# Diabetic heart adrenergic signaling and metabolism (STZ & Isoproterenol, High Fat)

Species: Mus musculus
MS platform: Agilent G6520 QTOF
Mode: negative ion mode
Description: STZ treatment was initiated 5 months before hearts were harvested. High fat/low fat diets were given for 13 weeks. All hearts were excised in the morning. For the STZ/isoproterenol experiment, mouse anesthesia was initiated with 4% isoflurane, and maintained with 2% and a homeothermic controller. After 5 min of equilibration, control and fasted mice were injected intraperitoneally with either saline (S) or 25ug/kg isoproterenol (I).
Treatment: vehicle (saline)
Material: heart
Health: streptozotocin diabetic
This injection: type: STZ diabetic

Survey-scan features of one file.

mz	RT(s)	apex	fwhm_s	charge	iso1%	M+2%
653.474	134	2.0e5	9	-	-	-
655.485	134	1.3e5	10	-	-	-
654.496	134	8.6e4	6	-	-	-
656.504	135	5.3e4	5	1	60	22
671.574	136	9.8e3	16	-	-	-
672.571	136	9.0e3	15	1	44	-
684.577	137	2.6e4	16	-	-	-
682.563	138	3.0e4	16	-	-	-
683.541	138	1.9e4	14	-	-	-
685.571	138	1.2e4	16	-	-	-
686.581	138	8.8e3	16	-	-	-
709.922	138	5.4e3	16	1	22	39
955.948	139	4.9e5	16	1	20	33
679.499	139	4.6e4	10	1	47	81
661.477	139	5.8e3	11	1	50	52
982.966	140	2.1e4	15	1	24	5
119.031	140	1.7e4	31	1	9	-
134.889	140	7.6e3	12	-	-	-
709.534	140	5.6e3	10	1	48	-
614.511	141	4.9e4	8	1	42	41
441.119	141	2.9e4	10	1	33	43
640.526	141	1.3e4	8	1	57	-
642.537	141	9.7e3	9	1	42	25
211.072	141	5.0e3	9	1	24	-
604.288	143	1.6e5	3	1	29	-
313.089	143	3.8e4	5	-	-	-
264.151	143	2.6e4	5	1	19	-
1169.611	143	1.7e4	5	1	64	65
315.086	143	1.4e4	5	1	13	-
277.113	143	1.4e4	5	1	16	-
514.289	143	7.9e3	9	-	-	-
592.345	143	5.9e3	4	2	70	-
552.294	144	9.6e4	7	1	33	-
121.036	144	2.4e4	5	-	-	-
327.223	144	1.4e4	7	1	27	-
1097.612	144	8.1e3	8	1	67	-
626.330	145	5.9e5	5	1	34	25
481.224	145	4.0e4	5	1	28	-
598.300	145	2.3e4	5	1	35	-
566.313	145	1.8e4	3	-	-	-
630.326	145	1.6e4	6	1	25	-
1121.642	145	1.4e4	7	1	65	48
528.294	145	1.3e4	7	1	26	-
1193.647	145	1.3e4	4	1	66	40
513.212	145	1.2e4	5	-	-	-
507.238	145	8.7e3	5	-	-	-
1048.544	145	7.7e3	4	-	-	-
1125.641	145	7.5e3	6	1	54	45
457.223	145	6.6e3	6	1	30	-
1062.557	145	6.1e3	4	-	-	-
303.223	145	5.5e3	6	-	-	-
459.237	145	5.1e3	11	-	-	-
578.328	146	1.5e5	5	1	31	-
580.336	146	8.3e4	6	1	28	-
504.295	146	2.4e4	8	1	27	-
538.336	146	2.3e4	6	1	30	-
481.293	146	1.9e4	8	-	-	-
433.223	146	1.7e4	8	1	25	-
506.309	146	1.1e4	8	1	47	-
976.544	146	8.9e3	7	1	54	28
295.219	146	7.9e3	7	1	21	-
1149.678	146	7.3e3	5	1	69	31
1004.574	146	7.1e3	7	1	50	26
606.330	146	6.9e3	7	1	38	-
788.521	146	6.9e3	9	1	52	-
152.990	146	6.8e3	8	-	-	-
297.234	146	6.3e3	5	-	-	-
564.341	146	4.9e3	6	-	-	-
990.558	146	4.9e3	6	1	56	31
554.330	147	3.5e5	7	1	28	-
582.361	147	2.9e5	7	1	30	-
480.296	147	5.7e4	8	-	-	-
435.238	147	1.9e4	9	1	32	-
255.224	147	1.5e4	12	1	22	-
568.344	147	1.3e4	8	1	28	-
540.324	147	1.1e4	7	-	-	-
1077.670	147	8.0e3	7	1	57	38
464.288	147	7.7e3	4	-	-	-
556.312	148	9.2e4	8	1	27	81
530.287	148	7.5e4	12	1	28	35
584.346	148	7.4e4	9	1	28	6
508.326	148	4.9e4	8	1	28	6
409.224	148	4.4e4	8	1	20	4
494.311	148	1.1e4	8	1	30	-
463.270	148	1.0e4	9	-	-	-
522.342	148	9.1e3	9	1	29	-
1053.636	148	6.5e3	7	1	54	49
904.545	148	5.2e3	7	1	49	-
437.254	149	4.4e4	9	1	22	5
560.316	149	2.4e4	12	1	27	-
932.575	149	9.9e3	7	1	50	14
634.366	150	5.1e3	7	1	37	-
111.015	151	4.4e4	15	1	6	-
498.915	160	1.5e4	6	1	10	7
207.062	163	6.0e3	88	-	-	-
302.056	166	1.2e4	33	1	14	-
489.263	166	6.7e3	7	1	40	-
279.029	167	3.4e4	28	1	13	35
979.991	170	1.4e5	90	1	22	-
243.054	171	2.3e4	27	-	-	-
266.081	174	5.6e3	27	-	-	-
327.222	175	2.8e4	12	1	23	-
582.220	175	2.2e4	14	1	34	45
546.245	175	5.8e3	13	1	35	12
524.264	176	8.1e5	12	1	30	9
1049.536	176	3.1e4	9	1	57	28
1071.518	176	8.7e3	10	1	57	34
473.268	176	7.6e3	8	1	42	-
134.042	177	2.2e4	41	-	-	-
326.100	177	7.4e3	31	-	-	-
421.214	178	2.8e5	8	1	22	8
1025.535	178	7.5e3	10	1	60	-
500.264	179	9.6e4	13	1	27	7
121.025	179	5.3e3	10	1	10	-
460.270	180	1.6e4	13	1	31	-
462.286	182	5.0e4	13	1	26	-
196.031	182	5.0e3	18	-	-	-
368.965	183	2.9e4	8	1	8	-
478.280	184	6.5e4	14	1	26	-
436.270	184	6.1e4	14	1	24	-
476.265	184	5.4e4	13	1	26	-
293.170	186	1.5e4	8	1	17	6
865.479	186	1.5e4	11	1	63	-
452.265	187	6.3e4	14	1	24	5
480.296	189	1.6e5	17	1	25	5
464.301	189	4.3e4	19	-	-	-
465.295	190	5.1e4	10	1	32	12
405.143	190	7.2e3	70	-	-	-
287.151	191	6.8e3	43	-	-	-
867.491	191	5.7e3	17	1	54	-
538.251	192	7.6e3	18	1	37	53
265.139	194	3.3e4	9	1	14	7
339.189	194	3.2e4	10	1	22	8
817.480	198	3.8e4	14	1	51	-
207.131	198	1.0e4	11	1	15	-
239.059	198	5.1e3	9	-	-	-
767.470	198	5.1e3	14	1	52	-
325.174	199	1.4e5	10	1	20	7
183.006	201	5.4e3	17	-	-	-
311.159	204	1.5e5	10	1	19	7
175.036	204	8.4e3	91	1	16	-
434.224	204	5.1e3	12	1	33	-
793.496	205	9.8e3	12	1	54	-
390.256	208	3.8e4	12	1	26	8
604.444	209	6.6e3	16	1	39	18
297.143	210	4.8e4	11	1	20	7
407.282	210	1.8e4	12	1	30	-
242.070	210	6.2e3	39	-	-	-
388.239	211	1.5e4	13	1	24	-
769.480	213	6.4e4	14	1	44	-
386.225	214	3.4e4	13	1	28	-
819.494	214	1.4e4	26	1	51	20
362.225	215	1.1e4	14	-	-	-
157.030	217	7.5e3	27	-	-	-
222.090	217	6.3e3	54	1	14	-
258.065	217	4.9e3	43	-	-	-
355.253	220	4.5e4	14	1	26	-
357.268	223	3.3e4	15	1	29	-
359.282	223	7.2e3	16	1	27	-
343.252	224	5.2e3	19	-	-	-
229.188	226	5.2e3	18	1	19	-
333.265	227	1.4e4	19	1	19	-
327.222	228	5.0e6	18	1	25	-
365.203	228	1.6e4	22	1	31	28
331.252	229	2.5e5	18	1	21	-
130.082	229	1.3e5	36	1	8	-
363.199	229	3.5e4	21	1	26	-
888.551	229	3.3e4	29	1	56	42
507.281	230	8.8e4	17	1	31	-
113.020	230	1.2e4	73	-	-	-
191.173	230	5.4e3	17	1	18	-
329.238	231	1.7e6	19	1	24	-
509.295	232	2.4e4	18	1	28	-
1156.763	232	2.0e4	15	1	78	62
385.181	232	7.9e3	15	-	-	-
325.205	232	7.0e3	21	-	-	-
891.538	232	6.5e3	35	1	33	-
310.141	233	1.1e4	35	-	-	-
864.508	234	4.3e4	44	1	54	-
867.510	234	8.8e3	46	1	32	-
1159.781	234	6.2e3	18	1	52	-
317.236	234	6.0e3	14	1	25	-
335.284	235	8.6e3	17	1	29	-
315.221	237	1.7e4	18	1	28	-
866.509	238	1.9e4	46	-	-	-
814.515	238	7.4e3	47	-	-	-
303.223	239	1.4e6	18	1	23	-
305.238	239	3.2e5	18	1	19	-
307.254	239	1.5e5	18	1	21	-
309.270	240	1.9e5	18	1	22	-
483.282	240	2.4e4	17	1	30	-
1132.764	241	8.8e3	15	1	64	46
339.196	242	7.7e3	20	1	24	-
216.028	242	6.8e3	73	-	-	-
293.238	243	1.0e4	20	1	32	-
301.208	244	3.0e5	19	1	22	-
295.254	244	2.6e4	20	1	27	-
181.064	244	6.9e3	77	-	-	-
337.300	245	2.0e4	20	1	26	-
377.222	246	5.7e3	23	1	29	-
